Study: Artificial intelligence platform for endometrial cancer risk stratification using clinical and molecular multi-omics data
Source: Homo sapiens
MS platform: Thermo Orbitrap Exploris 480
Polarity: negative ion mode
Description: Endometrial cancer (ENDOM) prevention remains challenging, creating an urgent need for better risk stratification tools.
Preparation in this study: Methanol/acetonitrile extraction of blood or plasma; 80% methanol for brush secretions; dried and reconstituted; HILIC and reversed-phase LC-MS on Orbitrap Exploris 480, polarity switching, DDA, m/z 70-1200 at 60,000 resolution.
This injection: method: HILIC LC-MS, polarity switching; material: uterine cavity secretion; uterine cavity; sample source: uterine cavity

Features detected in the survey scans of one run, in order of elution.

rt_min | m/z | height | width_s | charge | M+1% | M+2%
4.00 | 227.044 | 2.7e5 | 10 | - | - | -
4.01 | 119.035 | 8.3e5 | 14 | - | - | -
4.01 | 100.934 | 5.9e5 | 24 | - | - | -
4.01 | 89.031 | 5.5e5 | 8 | - | - | -
4.01 | 422.075 | 4.4e5 | 8 | - | - | -
4.01 | 89.038 | 2.6e5 | 3 | - | - | -
4.02 | 132.013 | 2.3e6 | 3 | - | - | -
4.02 | 570.341 | 6.7e5 | 6 | - | - | -
4.02 | 345.060 | 2.8e5 | 24 | - | - | -
4.03 | 263.104 | 3.0e6 | 6 | 1 | 18 | -
4.03 | 241.119 | 2.2e6 | 5 | 1 | 11 | -
4.03 | 171.028 | 1.4e6 | 13 | - | - | -
4.04 | 116.072 | 3.3e5 | 8 | - | - | -
4.04 | 197.130 | 2.9e5 | 5 | - | - | -
4.05 | 244.026 | 9.7e5 | 6 | - | - | -
4.05 | 216.990 | 3.6e5 | 8 | - | - | -
4.05 | 407.280 | 3.2e5 | 7 | - | - | -
4.05 | 189.971 | 2.6e5 | 8 | - | - | -
4.06 | 132.013 | 2.9e6 | 5 | - | - | -
4.06 | 116.929 | 9.4e5 | 14 | - | - | -
4.06 | 287.014 | 3.3e5 | 5 | - | - | -
4.06 | 214.016 | 2.8e5 | 5 | - | - | -
4.08 | 141.017 | 3.4e6 | 3 | - | - | -
4.09 | 146.966 | 3.9e5 | 53 | - | - | -
4.10 | 75.009 | 1.1e6 | 17 | - | - | -
4.12 | 115.076 | 6.8e5 | 3 | - | - | -
4.12 | 99.009 | 4.0e5 | 4 | - | - | -
4.12 | 103.035 | 3.0e5 | 3 | - | - | -
4.12 | 598.336 | 2.8e5 | 7 | - | - | -
4.13 | 104.043 | 1.8e6 | 7 | - | - | -
4.13 | 215.054 | 1.5e6 | 8 | - | - | -
4.13 | 103.043 | 5.6e5 | 5 | - | - | -
4.13 | 103.045 | 2.5e5 | 5 | - | - | -
4.14 | 90.028 | 3.3e6 | 6 | - | - | -
4.14 | 189.034 | 1.6e6 | 7 | 1 | 7 | -
4.14 | 155.046 | 7.2e5 | 8 | - | - | -
4.14 | 111.020 | 6.6e5 | 13 | - | - | -
4.14 | 240.099 | 6.1e5 | 26 | 1 | 13 | -
4.14 | 452.135 | 3.7e5 | 7 | - | - | -
4.14 | 160.062 | 2.8e5 | 7 | - | - | -
4.15 | 129.019 | 9.6e5 | 7 | - | - | -
4.15 | 74.025 | 4.7e5 | 4 | - | - | -
4.15 | 174.017 | 3.3e5 | 6 | - | - | -
4.15 | 99.020 | 2.6e5 | 112 | - | - | -
4.17 | 201.058 | 1.6e6 | 7 | 1 | 10 | -
4.17 | 235.039 | 4.6e5 | 7 | - | - | -
4.17 | 200.061 | 3.2e5 | 7 | - | - | -
4.18 | 229.069 | 1.2e6 | 6 | 1 | 8 | -
4.18 | 185.043 | 9.0e5 | 8 | - | - | -
4.18 | 215.073 | 5.3e5 | 6 | - | - | -
4.18 | 642.362 | 3.5e5 | 7 | 1 | 40 | -
4.18 | 105.044 | 3.2e5 | 7 | - | - | -
4.18 | 100.023 | 2.5e5 | 27 | - | - | -
4.19 | 75.009 | 1.0e6 | 3 | - | - | -
4.19 | 257.043 | 5.5e5 | 13 | - | - | -
4.19 | 662.331 | 3.6e5 | 6 | 1 | 31 | -
4.20 | 102.020 | 7.3e5 | 7 | - | - | -
4.20 | 112.052 | 4.6e5 | 17 | - | - | -
4.20 | 149.046 | 3.0e5 | 11 | - | - | -
4.21 | 640.347 | 3.4e5 | 7 | 1 | 36 | -
4.22 | 167.013 | 4.8e5 | 7 | - | - | -
4.22 | 89.021 | 3.7e5 | 8 | - | - | -
4.22 | 371.230 | 2.5e5 | 5 | - | - | -
4.23 | 102.020 | 8.5e5 | 7 | - | - | -
4.23 | 263.628 | 6.6e5 | 6 | 2 | 39 | -
4.23 | 528.264 | 3.3e5 | 7 | 1 | 28 | -
4.24 | 342.019 | 7.1e5 | 35 | - | - | -
4.25 | 344.017 | 7.8e5 | 33 | - | - | -
4.25 | 79.957 | 4.9e5 | 51 | - | - | -
4.27 | 229.012 | 2.0e6 | 7 | 1 | 9 | -
4.27 | 231.027 | 1.3e6 | 7 | - | - | -
4.27 | 188.021 | 8.0e5 | 7 | 1 | 8 | -
4.27 | 204.016 | 3.9e5 | 5 | - | - | -
4.27 | 165.005 | 3.2e5 | 7 | - | - | -
4.28 | 261.124 | 5.0e5 | 5 | 1 | 17 | -
4.28 | 105.989 | 2.6e5 | 73 | - | - | -
4.29 | 568.268 | 1.1e6 | 7 | 1 | 32 | -
4.29 | 390.006 | 1.0e6 | 20 | 1 | 10 | -
4.29 | 152.072 | 2.5e5 | 39 | - | - | -
4.30 | 544.268 | 1.4e6 | 5 | 1 | 27 | -
4.30 | 74.025 | 5.7e5 | 11 | - | - | -
4.30 | 257.176 | 4.8e5 | 8 | 1 | 19 | -
4.30 | 457.236 | 3.0e5 | 5 | 1 | 22 | -
4.31 | 524.300 | 2.6e6 | 6 | 1 | 27 | 6
4.31 | 242.078 | 1.3e6 | 8 | - | - | -
4.31 | 546.283 | 7.5e5 | 6 | 1 | 24 | -
4.31 | 109.041 | 6.8e5 | 25 | - | - | -
4.31 | 437.268 | 5.7e5 | 6 | 1 | 28 | -
4.31 | 255.160 | 4.5e5 | 8 | 1 | 17 | -
4.31 | 231.135 | 2.5e5 | 7 | - | - | -
4.32 | 243.062 | 2.8e6 | 8 | 1 | 12 | 2
4.32 | 522.284 | 2.3e6 | 6 | 1 | 25 | -
4.32 | 151.061 | 7.2e5 | 9 | - | - | -
4.32 | 153.031 | 3.9e5 | 8 | - | - | -
4.33 | 73.030 | 1.7e6 | 9 | 1 | 4 | -
4.33 | 245.086 | 7.5e5 | 23 | - | - | -
4.33 | 115.004 | 4.8e5 | 22 | - | - | -
4.33 | 185.057 | 3.1e5 | 9 | - | - | -
4.34 | 126.905 | 3.1e6 | 5 | - | - | -
4.34 | 435.252 | 4.1e5 | 7 | 1 | 25 | -
